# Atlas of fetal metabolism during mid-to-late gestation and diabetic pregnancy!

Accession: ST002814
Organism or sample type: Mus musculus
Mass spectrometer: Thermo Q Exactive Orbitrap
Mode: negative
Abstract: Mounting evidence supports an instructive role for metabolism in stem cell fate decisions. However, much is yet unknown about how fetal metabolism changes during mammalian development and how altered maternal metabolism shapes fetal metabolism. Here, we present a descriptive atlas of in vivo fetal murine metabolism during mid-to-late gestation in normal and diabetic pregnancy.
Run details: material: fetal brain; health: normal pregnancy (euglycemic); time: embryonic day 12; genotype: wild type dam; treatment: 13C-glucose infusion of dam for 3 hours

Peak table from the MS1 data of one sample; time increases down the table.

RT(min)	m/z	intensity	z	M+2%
2.25	253.0851	3.9e4	-	-
2.30	121.0362	2.1e5	-	-
2.30	121.0206	1.9e5	-	-
2.30	121.0182	1.7e5	-	-
2.30	206.1382	1.0e5	-	-
2.30	232.1175	7.1e4	-	-
2.30	93.0329	7.0e4	-	-
2.30	102.0624	6.9e4	-	-
2.30	139.0054	6.7e4	-	-
2.30	293.1453	6.2e4	-	-
2.30	672.4005	5.8e4	-	-
2.30	170.1000	5.5e4	-	-
2.30	290.1596	5.1e4	-	-
2.30	231.1337	3.8e4	-	-
2.35	296.0808	1.2e5	-	-
2.35	186.0839	7.9e4	-	-
2.35	118.0392	5.8e4	-	-
2.35	266.1266	5.3e4	-	-
2.35	361.0443	4.8e4	-	-
2.35	381.2012	4.5e4	-	-
2.35	187.1082	2.9e4	-	-
2.35	142.1220	2.5e4	-	-
2.40	176.0370	1.9e5	-	-
2.40	173.0439	5.7e4	-	-
2.40	126.0543	3.0e4	-	-
2.40	127.0385	2.4e4	-	-
2.46	188.9848	1.3e5	-	-
2.46	241.0816	1.1e5	-	-
2.46	142.9558	8.7e4	-	-
2.46	182.9540	8.6e4	-	-
2.46	116.9267	8.0e4	-	-
2.46	173.0340	6.3e4	-	-
2.46	206.0078	2.6e4	-	-
2.51	121.0380	1.9e5	-	-
2.51	121.0349	1.8e5	-	-
2.51	154.9968	1.2e5	-	-
2.51	123.9005	8.9e4	-	-
2.51	130.9293	7.7e4	-	-
2.51	122.0335	7.7e4	-	-
2.51	183.0302	7.1e4	-	-
2.51	132.8661	6.0e4	-	-
2.51	186.1808	3.6e4	-	-
2.51	156.9947	3.4e4	-	-
2.51	166.0290	3.1e4	-	-
2.51	167.0522	2.9e4	-	-
2.51	105.0540	2.9e4	-	-
2.51	277.0584	2.9e4	-	-
2.51	183.1010	2.5e4	-	-
2.51	125.0228	2.3e4	-	-
2.56	242.9815	2.6e5	-	-
2.56	121.0473	1.6e5	-	-
2.56	114.9348	5.4e4	-	-
2.56	105.9344	4.9e4	-	-
2.56	122.0230	2.5e4	-	-
2.61	237.0901	9.6e4	-	-
2.61	130.0130	5.8e4	-	-
2.61	144.0648	5.7e4	-	-
2.61	397.1989	4.7e4	-	-
2.61	186.1044	4.3e4	-	-
2.61	633.3147	3.0e4	-	-
2.61	163.0133	2.5e4	-	-
2.66	208.0938	1.1e5	-	-
2.66	184.9663	5.9e4	-	-
2.66	180.0321	3.6e4	-	-
2.66	190.0163	3.3e4	-	-
2.66	125.8986	3.2e4	-	-
2.66	304.0772	2.8e4	-	-
2.66	248.0866	2.3e4	-	-
2.66	160.0234	2.3e4	-	-
2.71	138.0544	9.2e4	-	-
2.71	151.0495	8.2e4	-	-
2.71	192.0320	4.2e4	-	-
2.71	188.0549	3.5e4	-	-
2.71	161.0803	3.4e4	-	-
2.71	80.0102	2.4e4	-	-
2.71	152.9847	2.3e4	-	-
2.71	111.0436	2.2e4	-	-
2.76	170.9952	2.1e5	-	-
2.76	177.0211	7.9e4	-	-
2.76	186.0448	3.8e4	-	-
2.76	145.0238	3.7e4	-	-
2.76	182.9957	3.2e4	-	-
2.76	112.0386	2.6e4	-	-
2.76	360.0772	2.5e4	-	-
2.76	119.0234	2.5e4	-	-
2.76	222.0427	2.0e4	-	-
2.76	164.9534	1.7e4	-	-
2.82	151.0053	1.1e5	-	-
2.82	174.1118	7.5e4	-	-
2.82	136.0136	5.6e4	-	-
2.82	182.9281	3.8e4	-	-
2.82	211.0361	3.6e4	-	-
2.82	182.9791	3.4e4	-	-
2.82	153.9799	2.8e4	-	-
2.82	152.0337	2.8e4	-	-
2.82	213.1847	1.6e4	-	-
2.87	218.9993	1.1e5	-	-
2.87	171.0647	9.6e4	-	-
2.87	155.0697	6.6e4	-	-
2.87	113.0339	4.6e4	-	-
2.87	201.0864	2.9e4	-	-
2.87	169.0160	2.4e4	-	-
2.87	284.1603	2.2e4	-	-
2.87	215.1023	1.6e4	-	-
2.92	158.0442	6.2e4	-	-
2.92	292.1390	4.9e4	-	-
2.92	223.0744	4.9e4	-	-
2.92	217.1179	4.3e4	-	-
2.92	160.0962	4.1e4	-	-
2.92	168.0648	3.5e4	-	-
2.92	213.0106	3.3e4	-	-
2.92	186.0862	3.1e4	-	-
2.92	151.0150	2.2e4	-	-
2.92	162.0293	2.0e4	-	-
2.92	261.0538	2.0e4	-	-
2.97	138.0179	9.5e4	-	-
2.97	462.1893	8.8e4	1	-
2.97	119.0699	4.6e4	-	-
2.97	197.9618	4.0e4	-	-
2.97	259.0131	3.6e4	-	-
2.97	263.0428	3.4e4	-	-
2.97	182.9440	3.1e4	-	-
2.97	135.9857	3.1e4	-	-
2.97	237.0174	2.2e4	-	-
2.97	397.1710	2.1e4	-	-
2.97	445.0763	1.9e4	-	-
2.97	152.0449	1.6e4	-	-
3.02	136.9975	2.5e5	-	-
3.02	227.0658	1.5e5	1	-
3.02	704.3898	2.1e4	-	-
3.02	281.0881	2.1e4	-	-
3.02	103.0348	1.8e4	-	-
3.07	204.0650	1.3e5	1	-
3.07	446.1758	1.1e5	1	-
3.07	163.0699	6.3e4	-	-
3.07	436.1123	5.0e4	-	-
3.07	218.0934	3.7e4	-	-
3.07	353.1007	3.5e4	-	-
3.07	119.9745	3.1e4	-	-
3.07	290.0280	2.3e4	-	-
3.07	252.0863	2.2e4	-	-
3.07	136.0387	1.9e4	-	-
3.07	157.0601	1.9e4	-	-
3.07	462.0916	1.8e4	-	-
3.07	138.9398	1.8e4	-	-
3.07	230.9847	1.7e4	-	-
3.07	203.0547	1.6e4	-	-
3.07	238.0862	1.5e4	-	-
3.13	162.0756	7.2e4	-	-
3.13	136.9897	7.2e4	-	-
3.13	290.0617	4.2e4	-	-
3.13	218.0155	3.6e4	-	-
3.13	111.0071	3.0e4	-	-
3.13	282.1012	1.8e4	-	-
3.13	185.0552	1.4e4	-	-
3.18	218.0910	5.2e4	-	-
3.18	254.0789	4.4e4	-	-
3.18	146.0805	3.9e4	-	-
3.18	154.0128	3.6e4	-	-
3.18	207.0647	3.4e4	-	-
3.18	499.2206	3.3e4	-	-
3.18	162.0666	2.5e4	-	-
3.18	100.0388	1.8e4	-	-
3.18	149.0452	1.7e4	-	-
3.18	320.8939	1.7e4	-	-
3.18	438.1091	1.4e4	-	-
3.18	236.1723	1.3e4	-	-
3.23	218.0679	5.8e4	-	-
3.23	218.1111	4.2e4	-	-
3.23	179.0335	3.5e4	-	-
3.23	136.0057	3.1e4	-	-
3.23	182.0444	3.0e4	-	-
3.23	256.0579	2.1e4	-	-
3.29	163.0166	1.5e5	-	-
3.29	132.0108	1.2e5	-	-
3.29	139.0132	5.1e4	-	-
3.29	218.1131	4.8e4	-	-
3.29	220.9348	3.0e4	-	-
3.29	451.1711	2.6e4	-	-
3.29	182.9810	2.4e4	-	-
3.29	151.0109	1.8e4	-	-
3.29	208.0272	1.7e4	-	-
3.29	410.0402	1.6e4	-	-
3.29	177.0392	1.4e4	-	-
3.34	90.0172	2.1e5	-	-
3.34	281.0977	1.8e5	-	-
3.34	392.0669	1.3e5	1	-
3.34	182.9902	1.1e5	-	-
3.34	322.0755	9.1e4	-	-
3.34	400.0524	8.1e4	1	-
3.34	429.1890	6.8e4	-	-
3.34	200.0008	6.3e4	-	-
3.34	194.9044	5.8e4	-	-
3.34	456.2331	3.8e4	-	-
3.34	215.0660	3.5e4	-	-
3.34	212.0008	3.3e4	-	-
3.34	184.9513	2.9e4	-	-
3.34	321.0792	2.6e4	-	-
3.34	445.1976	2.3e4	-	-
3.34	399.0563	2.2e4	-	-
3.34	459.1937	2.2e4	-	-
3.34	219.0996	2.1e4	-	-
3.34	77.0129	1.9e4	-	-
3.34	258.1120	1.9e4	-	-
3.34	166.0441	1.8e4	-	-
3.34	173.9560	1.5e4	-	-
3.34	518.2342	1.5e4	-	-
3.34	228.9304	1.4e4	-	-
3.34	155.1062	1.4e4	-	-
3.34	309.1112	1.3e4	-	-
3.39	240.0840	1.9e5	1	-
3.39	182.9543	9.3e4	-	-
3.39	180.0399	4.9e4	-	-
3.39	262.0660	4.5e4	-	-
3.39	298.9121	3.3e4	-	-
3.39	344.1097	2.4e4	-	-
3.39	344.1448	2.0e4	-	-
3.39	184.9528	2.0e4	-	-
3.39	177.0752	1.7e4	-	-
3.39	257.0766	1.5e4	-	-
3.44	73.0279	1.6e5	-	-
3.44	124.9992	8.7e4	-	-
3.44	144.0285	7.1e4	-	-
3.44	221.0287	5.3e4	-	-
3.44	218.1871	3.5e4	-	-
3.44	440.1387	2.3e4	-	-
3.44	153.0176	1.3e4	-	-
3.44	145.0595	1.3e4	-	-
3.50	182.9370	1.1e5	-	-
3.50	88.0388	7.3e4	-	-
3.50	266.0883	5.0e4	-	-
3.50	517.2310	4.6e4	-	-
3.50	256.0925	2.9e4	-	-
3.50	218.0182	2.6e4	-	-
3.50	189.0323	2.0e4	-	-
3.50	239.0910	2.0e4	-	-
3.50	107.0592	1.9e4	-	-
3.55	408.1129	1.2e5	1	-
3.55	193.0806	4.3e4	-	-
3.55	166.0078	2.6e4	-	-
3.55	430.0945	2.1e4	-	-
3.55	416.0986	1.7e4	-	-
3.55	218.0591	1.5e4	-	-
3.55	88.0024	1.3e4	-	-
3.60	110.9741	1.5e5	-	-
3.60	164.0007	1.5e5	-	-
3.60	71.0123	1.2e5	-	-
3.60	210.9846	5.9e4	-	-
3.60	215.1273	5.9e4	-	-
3.60	400.0898	4.4e4	-	-
3.60	300.9857	3.9e4	-	-
3.60	370.9533	3.4e4	-	-
3.60	236.0549	3.3e4	-	-
3.60	133.0593	3.1e4	-	-
3.60	165.9960	3.0e4	-	-
3.60	394.0905	2.6e4	-	-
3.60	330.0850	2.3e4	-	-
3.60	250.9771	2.1e4	-	-
3.60	328.1055	1.7e4	-	-
3.60	178.9923	1.3e4	-	-
3.66	385.1269	2.6e5	1	15
3.66	147.0645	4.1e4	-	-
3.66	166.0237	3.8e4	-	-
3.66	191.0737	3.3e4	-	-
3.66	371.0365	2.2e4	-	-
3.66	489.0998	1.8e4	-	-
3.66	257.1021	1.7e4	-	-
3.71	142.0492	1.5e5	1	-
3.71	104.0418	1.2e5	-	-
3.71	182.9333	9.2e4	-	-
3.71	100.0024	7.7e4	-	-
3.71	187.9983	7.3e4	-	-
3.71	227.0911	4.9e4	-	-
3.71	170.0190	3.5e4	-	-
3.71	167.0158	3.2e4	-	-
3.71	386.0382	2.5e4	-	-
3.71	251.1040	2.3e4	-	-
3.71	337.1422	1.9e4	-	-
3.71	362.9676	1.6e4	-	-
3.76	339.9814	9.7e4	-	-
3.76	198.9527	7.7e4	-	-
3.76	72.9915	5.8e4	-	-
3.76	166.0395	5.3e4	-	-
3.76	301.0710	4.5e4	-	-
3.76	166.0758	4.0e4	-	-
3.76	175.0597	3.9e4	-	-
3.76	137.9389	3.8e4	-	-
3.76	105.0451	3.4e4	-	-
3.76	165.9593	3.1e4	-	-
3.76	103.0497	2.9e4	-	-
3.76	298.1046	2.3e4	-	-
3.76	251.0772	1.9e4	-	-
3.76	227.9907	1.6e4	-	-
3.81	190.0705	2.0e5	-	-
3.81	165.9923	5.6e4	-	-
3.81	258.9197	5.0e4	-	-
3.81	276.9303	4.5e4	-	-
3.81	377.1040	4.2e4	-	-
3.81	368.0274	4.0e4	-	-
3.81	139.9972	2.7e4	-	-
3.81	216.0863	2.6e4	-	-
3.81	208.0599	2.2e4	-	-
3.87	184.9663	6.3e4	-	-
3.87	181.0255	5.8e4	-	-
3.87	184.9341	3.3e4	-	-
3.87	202.0707	3.1e4	-	-
3.87	166.0216	2.6e4	-	-
3.87	379.1703	2.4e4	-	-
3.87	103.0662	2.2e4	-	-
3.87	182.9759	2.1e4	-	-
3.87	96.9832	1.7e4	-	-
3.92	88.9994	1.9e5	-	-
3.92	503.2161	1.1e5	-	-
3.92	79.9554	1.0e5	-	-
3.92	235.0709	6.0e4	-	-
3.92	82.9524	4.6e4	-	-
3.92	182.9735	3.6e4	-	-
3.92	323.1709	3.3e4	-	-
3.92	110.0231	3.2e4	-	-
3.92	373.0524	1.5e4	-	-
3.97	92.0098	1.5e5	-	-
3.97	183.0411	1.1e5	-	-
3.97	147.0434	9.5e4	-	-
3.97	338.0352	8.3e4	-	-
3.97	269.1019	6.9e4	-	-
3.97	179.0100	4.0e4	-	-
3.97	199.0371	3.7e4	-	-
3.97	246.9603	2.7e4	-	-
3.97	234.0968	2.7e4	-	-
3.97	198.1119	2.0e4	-	-
3.97	165.9607	1.9e4	-	-
3.97	192.0771	1.4e4	-	-
3.97	129.9985	1.3e4	-	-
4.03	89.0168	2.6e5	1	-
4.03	89.0284	2.3e5	1	20
4.03	187.0472	1.6e5	-	-
4.03	350.1075	7.9e4	-	-
4.03	201.0560	7.2e4	-	-
4.03	92.0364	6.9e4	-	-
4.03	92.0388	5.2e4	-	-
4.03	411.0880	4.7e4	-	-
4.03	164.0563	4.5e4	-	-
4.03	192.0643	4.3e4	-	-
4.03	359.1230	3.9e4	-	-
4.03	92.0375	3.9e4	-	-
4.03	258.0777	3.6e4	-	-
4.03	133.0296	3.0e4	-	-
4.03	166.9557	2.7e4	-	-
4.03	224.0815	2.6e4	-	-
4.03	316.1193	2.3e4	-	-
4.03	200.0596	2.1e4	-	-
4.03	249.1483	2.1e4	-	-
4.03	327.0834	1.8e4	-	-
4.03	105.0428	1.8e4	-	-
4.03	262.1435	1.8e4	-	-
4.03	178.0241	1.7e4	-	-
4.03	421.1660	1.7e4	-	-
4.08	206.0452	1.3e5	-	-
4.08	193.0605	1.3e5	-	-
4.08	188.0501	9.3e4	-	-
4.08	410.0854	9.3e4	-	-
4.08	115.0189	6.5e4	-	-
4.08	91.0064	6.1e4	-	-
4.08	296.0984	6.1e4	-	-
4.08	328.0437	4.4e4	-	-
4.08	287.9883	4.3e4	-	-
4.08	408.1392	4.2e4	-	-
4.08	192.9965	4.0e4	-	-
4.08	162.0213	3.7e4	-	-
4.08	504.2191	3.4e4	-	-
4.08	336.8969	3.3e4	-	-
4.08	215.0457	3.0e4	-	-
4.08	382.0515	2.7e4	-	-
4.08	404.1288	2.6e4	-	-
4.08	164.0336	2.6e4	-	-
4.08	210.0791	2.5e4	-	-
4.08	411.1073	2.3e4	-	-
4.08	206.0115	2.0e4	-	-
4.08	460.1739	1.8e4	-	-
4.14	148.0597	1.9e5	-	-
4.14	224.0211	9.7e4	-	-
4.14	133.0504	6.3e4	-	-
4.14	150.0213	5.9e4	-	-
4.14	188.9378	3.7e4	-	-
4.14	199.0266	3.0e4	-	-
4.14	273.9841	3.0e4	-	-
4.14	366.9616	2.5e4	-	-
4.14	412.1016	2.2e4	-	-
4.14	355.0962	1.8e4	-	-
4.14	114.0226	1.7e4	-	-
4.19	92.0556	1.7e5	-	-
4.19	288.9846	1.7e5	-	-
4.19	221.0107	1.6e5	1	-
4.19	233.0824	1.3e5	1	-
4.19	270.9742	1.0e5	-	-
4.19	243.0608	8.8e4	-	-
4.19	90.0484	8.1e4	-	-
4.19	149.0542	4.6e4	-	-
4.19	137.0227	3.1e4	-	-
4.19	125.0227	3.0e4	-	-
